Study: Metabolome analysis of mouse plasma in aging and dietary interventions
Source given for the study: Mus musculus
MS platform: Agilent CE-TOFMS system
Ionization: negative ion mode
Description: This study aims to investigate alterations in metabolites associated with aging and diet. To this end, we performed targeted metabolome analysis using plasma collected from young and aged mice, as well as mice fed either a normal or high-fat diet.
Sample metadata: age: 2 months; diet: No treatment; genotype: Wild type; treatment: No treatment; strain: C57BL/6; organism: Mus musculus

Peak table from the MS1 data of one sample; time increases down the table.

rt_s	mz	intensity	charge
1094	60.844	2.7e3	-
1094	106.021	1.7e3	-
1095	194.993	2.8e3	-
1095	120.932	2.5e3	-
1095	124.035	1.7e3	-
1095	118.704	1.7e3	-
1096	60.944	2.4e3	-
1096	152.063	1.5e3	-
1096	60.921	2.6e3	-
1098	120.983	2.4e3	-
1098	61.901	1.3e3	-
1098	120.574	3.7e3	-
1099	60.319	5.0e3	-
1099	60.391	4.5e3	-
1099	60.600	3.5e3	-
1099	118.767	1.6e3	-
1100	60.726	3.1e3	-
1100	94.015	4.4e3	-
1100	61.281	2.1e3	-
1100	61.508	1.7e3	-
1101	58.802	4.1e3	-
1101	61.764	1.4e3	-
1102	62.023	2.4e3	-
1102	65.998	1.4e3	-
1104	60.166	7.1e3	-
1104	92.268	3.9e3	-
1104	120.172	7.0e3	-
1105	61.253	2.0e3	-
1106	92.290	3.3e3	-
1106	194.988	2.9e3	-
1106	121.245	2.1e3	-
1106	344.982	1.4e3	-
1106	60.735	3.1e3	-
1106	118.046	1.9e3	-
1106	61.399	1.8e3	-
1106	73.030	1.4e3	-
1107	64.989	1.3e3	-
1108	92.313	3.4e3	-
1108	118.159	2.0e3	-
1108	121.354	1.8e3	-
1109	118.932	1.6e3	-
1110	92.402	2.7e3	-
1110	61.180	2.5e3	-
1110	121.739	1.6e3	-
1110	121.636	1.6e3	-
1110	61.773	1.4e3	-
1111	58.574	3.2e3	-
1111	194.993	3.1e3	-
1111	120.753	2.7e3	-
1112	92.224	4.4e3	-
1112	106.024	2.0e3	-
1112	294.981	2.3e3	-
1112	118.957	1.6e3	-
1112	62.075	1.4e3	-
1113	121.290	2.1e3	-
1113	124.034	1.7e3	-
1113	61.691	1.7e3	-
1113	65.997	1.5e3	-
1114	58.971	4.5e3	-
1114	58.615	3.7e3	-
1114	118.703	1.6e3	-
1114	58.464	1.6e3	-
1114	58.739	4.3e3	-
1116	134.047	2.8e3	-
1117	120.932	2.6e3	-
1117	60.935	2.4e3	-
1117	72.995	1.6e3	-
1118	66.001	1.4e3	-
1118	121.264	2.2e3	-
1118	118.933	1.7e3	-
1118	61.591	1.7e3	-
1119	144.991	2.3e3	-
1119	118.488	2.0e3	-
1119	121.784	1.5e3	-
1120	92.525	2.1e3	-
1120	118.046	1.8e3	-
1120	58.971	4.4e3	-
1120	120.600	3.4e3	-
1120	120.714	3.0e3	-
1120	118.298	2.1e3	-
1120	682.026	1.4e3	-
1120	61.956	1.4e3	-
1121	120.172	7.2e3	-
1121	92.749	1.3e3	-
1122	119.974	6.6e3	-
1124	60.572	3.5e3	-
1124	61.094	3.1e3	-
1124	61.162	2.4e3	-
1124	118.868	1.6e3	-
1126	61.372	2.0e3	-
1126	60.184	6.4e3	-
1126	58.855	4.2e3	-
1127	120.178	7.1e3	-
1127	141.018	1.3e3	-
1129	58.971	4.4e3	-
1129	121.278	2.2e3	-
1130	120.242	5.7e3	-
1130	141.014	1.3e3	-
1132	60.391	4.9e3	-
1132	60.518	3.7e3	-
